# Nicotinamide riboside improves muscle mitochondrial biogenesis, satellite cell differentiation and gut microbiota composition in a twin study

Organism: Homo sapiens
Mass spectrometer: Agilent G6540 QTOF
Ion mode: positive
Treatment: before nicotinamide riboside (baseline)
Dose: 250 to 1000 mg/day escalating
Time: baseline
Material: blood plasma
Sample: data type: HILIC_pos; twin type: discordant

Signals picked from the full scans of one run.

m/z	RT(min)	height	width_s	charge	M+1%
148.112	0.54	1.2e3	8	-	-
111.117	0.54	1.1e3	5	-	-
105.954	0.55	2.1e3	5	-	-
230.175	0.55	2.0e3	4	-	-
1028.525	0.55	1.9e3	3	1	48
168.103	0.55	1.8e3	2	-	-
475.218	0.55	1.6e3	2	-	-
257.224	0.55	1.6e3	4	-	-
926.461	0.55	1.6e3	5	1	54
530.281	0.55	1.6e3	7	-	-
884.447	0.55	1.5e3	5	-	-
1014.509	0.55	1.4e3	4	-	-
923.014	0.55	1.3e3	13	-	-
1100.548	0.55	1.1e3	3	-	-
364.306	0.55	1.0e3	6	-	-
1026.510	0.55	1.0e3	4	-	-
1330.658	0.55	8.7e2	3	-	-
607.295	0.56	1.9e3	2	-	-
226.160	0.56	1.9e3	10	-	-
1158.587	0.56	1.7e3	3	-	-
1056.524	0.56	1.5e3	4	1	54
1142.558	0.56	1.1e3	7	-	-
883.439	0.56	1.0e3	7	-	-
954.468	0.56	9.2e2	4	-	-
447.310	0.56	9.1e2	4	-	-
1013.501	0.56	9.1e2	9	-	-
854.430	0.56	8.3e2	4	-	-
242.223	0.56	7.8e2	7	-	-
890.446	0.56	7.7e2	4	-	-
784.392	0.56	7.3e2	4	-	-
819.408	0.56	7.0e2	5	-	-
672.525	0.56	6.4e2	4	-	-
178.087	0.57	2.1e3	2	-	-
216.160	0.57	1.6e3	4	-	-
1144.567	0.57	1.4e3	4	-	-
162.128	0.57	1.2e3	7	-	-
199.134	0.57	1.1e3	4	-	-
208.133	0.57	1.1e3	4	-	-
1288.651	0.57	9.0e2	3	-	-
565.565	0.57	7.4e2	6	-	-
868.434	0.57	7.3e2	6	-	-
125.071	0.58	1.5e3	4	-	-
302.158	0.58	1.5e3	4	-	-
428.336	0.58	1.4e3	7	-	-
346.131	0.58	1.1e3	3	-	-
1116.574	0.58	9.4e2	2	-	-
218.078	0.58	9.1e2	5	-	-
737.361	0.58	8.0e2	3	-	-
243.133	0.58	7.0e2	7	-	-
955.982	0.58	5.0e2	2	-	-
478.198	0.59	1.5e3	2	-	-
869.437	0.59	8.4e2	4	-	-
235.131	0.59	6.8e2	2	-	-
867.421	0.59	6.5e2	4	-	-
582.247	0.60	2.3e3	2	-	-
158.118	0.60	1.7e3	5	-	-
222.145	0.60	1.6e3	2	-	-
146.062	0.60	1.6e3	5	-	-
998.496	0.60	8.4e2	6	1	66
934.470	0.60	7.6e2	4	-	-
129.103	0.60	7.4e2	4	-	-
366.373	0.60	6.5e2	4	-	-
559.453	0.60	6.5e2	4	-	-
262.253	0.60	6.4e2	4	-	-
900.448	0.60	6.4e2	3	-	-
223.218	0.60	4.6e2	6	-	-
185.129	0.61	2.0e3	4	-	-
140.107	0.61	1.2e3	4	-	-
428.341	0.61	1.1e3	4	-	-
409.371	0.61	1.1e3	8	-	-
1085.534	0.61	7.0e2	5	-	-
599.250	0.61	6.6e2	4	-	-
316.321	0.61	6.5e2	7	-	-
913.467	0.61	5.8e2	3	-	-
194.118	0.62	1.4e3	10	-	-
331.132	0.62	1.0e3	4	-	-
378.327	0.62	8.2e2	6	-	-
176.142	0.62	7.7e2	4	-	-
195.185	0.62	7.1e2	5	-	-
436.220	0.62	7.1e2	4	-	-
870.438	0.62	5.0e2	4	-	-
206.189	0.62	4.7e2	4	-	-
1128.556	0.62	4.7e2	4	-	-
213.158	0.63	2.1e3	2	-	-
184.206	0.63	2.0e3	2	-	-
110.060	0.63	1.8e3	3	-	-
188.129	0.63	1.5e3	3	-	-
170.118	0.63	1.5e3	7	-	-
182.153	0.63	7.8e2	6	-	-
154.087	0.64	2.0e3	4	-	-
126.091	0.64	1.6e3	4	-	-
707.492	0.64	1.6e3	4	1	60
647.235	0.64	1.6e3	3	1	54
123.098	0.64	1.2e3	11	-	-
369.349	0.64	9.1e2	3	-	-
649.250	0.64	8.3e2	4	-	-
393.190	0.64	6.5e2	5	-	-
900.685	0.65	1.9e3	2	-	-
902.699	0.65	1.7e3	2	1	68
285.297	0.65	1.2e3	9	-	-
880.706	0.65	1.2e3	2	-	-
898.670	0.65	1.1e3	2	-	-
226.216	0.65	8.9e2	2	-	-
322.286	0.65	8.6e2	9	-	-
156.138	0.65	6.4e2	6	-	-
538.536	0.65	6.0e2	4	-	-
1064.541	0.65	5.5e2	3	-	-
1100.549	0.66	6.6e2	3	-	-
166.063	0.69	1.3e3	4	-	-
450.357	0.69	8.7e2	4	-	-
300.201	0.70	1.0e3	7	-	-
496.339	0.70	7.4e2	4	-	-
126.092	0.71	2.1e3	2	-	-
388.253	0.71	1.6e3	2	-	-
344.229	0.71	1.2e3	3	-	-
690.539	0.71	9.5e2	5	-	-
797.530	0.72	2.1e3	9	-	-
89.060	0.72	1.3e3	4	-	-
133.085	0.72	8.5e2	4	-	-
148.112	0.72	7.9e2	9	-	-
739.544	0.72	7.9e2	4	-	-
583.255	0.73	2.1e3	2	-	-
173.129	0.73	1.5e3	2	-	-
729.558	0.73	1.1e3	5	-	-
142.159	0.74	2.1e3	2	-	-
1524.107	0.74	2.0e3	2	-	-
820.526	0.74	1.5e3	9	-	-
702.535	0.74	1.3e3	4	-	-
213.099	0.74	7.6e2	6	-	-
354.263	0.74	6.9e2	4	-	-
206.138	0.75	1.6e3	2	-	-
599.390	0.75	1.6e3	2	-	-
139.124	0.75	1.5e3	4	-	-
1498.084	0.75	1.1e3	3	1	71
125.090	0.75	6.9e2	5	-	-
175.095	0.75	6.0e2	9	-	-
846.540	0.75	5.6e2	7	-	-
515.412	0.76	1.3e3	18	-	-
738.509	0.76	1.3e3	2	-	-
285.298	0.76	9.6e2	17	-	-
181.134	0.76	8.0e2	14	-	-
816.629	0.76	7.6e2	6	-	-
170.154	0.76	6.9e2	7	-	-
322.283	0.76	6.7e2	4	-	-
137.069	0.76	4.8e2	6	-	-
824.636	0.77	9.8e2	5	-	-
410.218	0.77	7.2e2	6	-	-
555.356	0.77	6.8e2	4	-	-
821.527	0.77	6.4e2	12	-	-
828.551	0.77	5.6e2	10	-	-
72.045	0.77	5.5e2	7	-	-
192.139	0.78	2.0e3	6	-	-
556.442	0.78	1.6e3	155	-	-
822.543	0.78	1.1e3	8	1	57
150.128	0.78	1.0e3	9	-	-
469.393	0.78	8.4e2	23	-	-
825.557	0.78	7.1e2	6	-	-
850.659	0.78	5.6e2	7	-	-
410.349	0.78	5.6e2	8	-	-
336.317	0.79	1.3e3	6	-	-
266.223	0.79	9.8e2	7	-	-
848.553	0.79	6.9e2	7	-	-
283.175	0.79	6.7e2	5	-	-
836.548	0.79	6.0e2	9	-	-
441.789	0.79	5.9e2	3	-	-
237.233	0.79	5.3e2	26	-	-
166.159	0.79	5.1e2	4	-	-
109.076	0.79	4.8e2	4	-	-
391.174	0.79	4.6e2	5	-	-
200.165	0.79	4.3e2	4	-	-
396.201	0.80	2.3e3	5	1	39
584.261	0.80	1.2e3	13	-	-
428.336	0.80	1.1e3	19	-	-
311.314	0.80	1.1e3	19	-	-
168.066	0.80	7.5e2	5	-	-
381.341	0.80	6.9e2	7	-	-
844.522	0.80	6.6e2	7	-	-
131.162	0.80	5.5e2	7	-	-
601.469	0.80	5.5e2	15	-	-
347.315	0.80	5.4e2	17	-	-
541.446	0.80	4.6e2	5	-	-
379.175	0.81	1.4e3	4	-	-
425.367	0.81	1.4e3	12	-	-
532.439	0.81	1.2e3	17	-	-
312.161	0.81	1.0e3	7	-	-
239.080	0.81	4.5e2	7	-	-
633.255	0.82	1.6e3	7	1	42
386.290	0.82	1.3e3	4	-	-
127.086	0.82	8.5e2	3	-	-
245.193	0.82	6.7e2	5	-	-
819.603	0.82	5.8e2	5	-	-
234.221	0.82	5.7e2	18	-	-
338.232	0.83	2.0e3	5	-	-
664.457	0.83	1.5e3	18	-	-
537.535	0.83	1.2e3	18	-	-
490.352	0.83	1.0e3	4	-	-
700.523	0.83	8.8e2	4	-	-
257.176	0.83	8.7e2	3	-	-
716.351	0.83	7.0e2	4	-	-
128.071	0.83	6.7e2	11	-	-
